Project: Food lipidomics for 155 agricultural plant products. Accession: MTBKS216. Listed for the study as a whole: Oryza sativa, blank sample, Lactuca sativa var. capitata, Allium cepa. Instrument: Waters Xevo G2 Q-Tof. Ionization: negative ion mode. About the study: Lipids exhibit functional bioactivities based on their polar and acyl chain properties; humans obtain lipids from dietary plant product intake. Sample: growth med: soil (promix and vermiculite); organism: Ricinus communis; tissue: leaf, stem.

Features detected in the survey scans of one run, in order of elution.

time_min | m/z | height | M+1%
7.37 | 589.477 | 4.9e2 | -
7.37 | 509.511 | 4.0e2 | -
7.37 | 255.817 | 3.6e2 | -
7.37 | 673.477 | 4.6e2 | -
7.37 | 123.056 | 2.9e2 | -
7.38 | 101.931 | 3.7e2 | -
7.38 | 139.007 | 2.0e2 | -
7.38 | 1451.992 | 3.9e2 | -
7.38 | 509.517 | 5.3e2 | -
7.38 | 219.850 | 4.6e2 | -
7.38 | 670.462 | 2.6e2 | -
7.39 | 320.716 | 3.2e2 | -
7.39 | 696.456 | 3.5e2 | -
7.39 | 693.586 | 3.3e2 | -
7.39 | 1015.803 | 2.5e2 | -
7.40 | 1446.935 | 5.4e2 | -
7.40 | 698.483 | 2.9e2 | -
7.40 | 121.042 | 2.8e2 | -
7.40 | 109.043 | 8.1e2 | -
7.40 | 1026.834 | 4.2e2 | -
7.41 | 121.039 | 6.0e2 | -
7.41 | 699.507 | 3.5e2 | -
7.41 | 1450.018 | 6.3e2 | -
7.41 | 1025.811 | 5.5e2 | -
7.41 | 138.018 | 2.2e2 | -
7.42 | 1450.988 | 3.2e2 | -
7.42 | 938.523 | 2.9e2 | -
7.43 | 195.813 | 7.4e2 | -
7.43 | 910.724 | 6.0e2 | -
7.43 | 754.427 | 3.7e2 | -
7.43 | 1453.006 | 2.7e2 | -
7.43 | 221.844 | 6.4e2 | -
7.43 | 1015.791 | 4.4e2 | -
7.43 | 106.041 | 2.1e2 | -
7.44 | 1026.822 | 6.3e2 | -
7.44 | 694.461 | 4.3e2 | -
7.44 | 139.002 | 2.9e2 | -
7.44 | 693.454 | 5.0e2 | -
7.44 | 673.485 | 5.0e2 | -
7.44 | 177.914 | 3.3e2 | -
7.44 | 299.203 | 8.1e2 | -
7.44 | 1025.825 | 7.5e2 | 61
7.44 | 1042.806 | 4.7e2 | -
7.44 | 1399.960 | 3.0e2 | -
7.44 | 123.055 | 2.9e2 | -
7.44 | 1424.975 | 2.5e2 | 113
7.44 | 1056.809 | 2.4e2 | -
7.45 | 697.474 | 5.1e2 | -
7.45 | 802.666 | 3.2e2 | -
7.45 | 109.040 | 8.3e2 | -
7.45 | 322.712 | 5.1e2 | -
7.45 | 670.466 | 3.7e2 | -
7.45 | 1449.953 | 3.6e2 | -
7.45 | 1017.790 | 2.5e2 | -
7.46 | 142.882 | 5.6e2 | -
7.46 | 144.876 | 3.0e2 | -
7.46 | 855.702 | 2.3e2 | -
7.46 | 911.571 | 2.2e2 | -
7.46 | 320.715 | 5.9e2 | -
7.46 | 1065.838 | 4.5e2 | -
7.47 | 673.471 | 7.7e2 | -
7.47 | 195.811 | 6.2e2 | -
7.47 | 699.500 | 4.0e2 | 62
7.47 | 812.709 | 4.6e2 | -
7.47 | 803.671 | 2.6e2 | -
7.47 | 698.483 | 3.3e2 | -
7.47 | 951.514 | 2.8e2 | -
7.48 | 801.674 | 4.3e2 | -
7.48 | 939.529 | 3.3e2 | -
7.48 | 804.660 | 2.3e2 | -
7.48 | 160.842 | 2.1e2 | -
7.48 | 1451.988 | 4.2e2 | -
7.48 | 113.000 | 3.9e2 | -
7.48 | 1056.792 | 2.1e2 | -
7.49 | 910.727 | 5.8e2 | -
7.49 | 1452.007 | 3.3e2 | -
7.49 | 734.454 | 2.8e2 | -
7.49 | 146.880 | 2.4e2 | -
7.49 | 673.484 | 5.0e2 | -
7.49 | 911.747 | 3.9e2 | -
7.50 | 257.820 | 4.0e2 | -
7.50 | 320.719 | 2.9e2 | -
7.50 | 139.003 | 3.1e2 | -
7.50 | 1447.956 | 2.6e2 | 61
7.51 | 674.474 | 2.5e2 | -
7.51 | 123.057 | 2.8e2 | -
7.51 | 756.445 | 2.3e2 | -
7.51 | 938.531 | 2.1e2 | -
7.52 | 320.717 | 4.3e2 | -
7.52 | 670.466 | 2.9e2 | -
7.52 | 322.717 | 4.3e2 | -
7.52 | 195.810 | 7.2e2 | -
7.52 | 146.963 | 2.4e2 | -
7.53 | 693.444 | 4.8e2 | -
7.53 | 734.603 | 3.4e2 | -
7.53 | 670.448 | 2.5e2 | -
7.53 | 1452.991 | 2.4e2 | -
7.54 | 696.472 | 5.2e2 | -
7.54 | 221.838 | 3.7e2 | -
7.54 | 136.052 | 2.3e2 | -
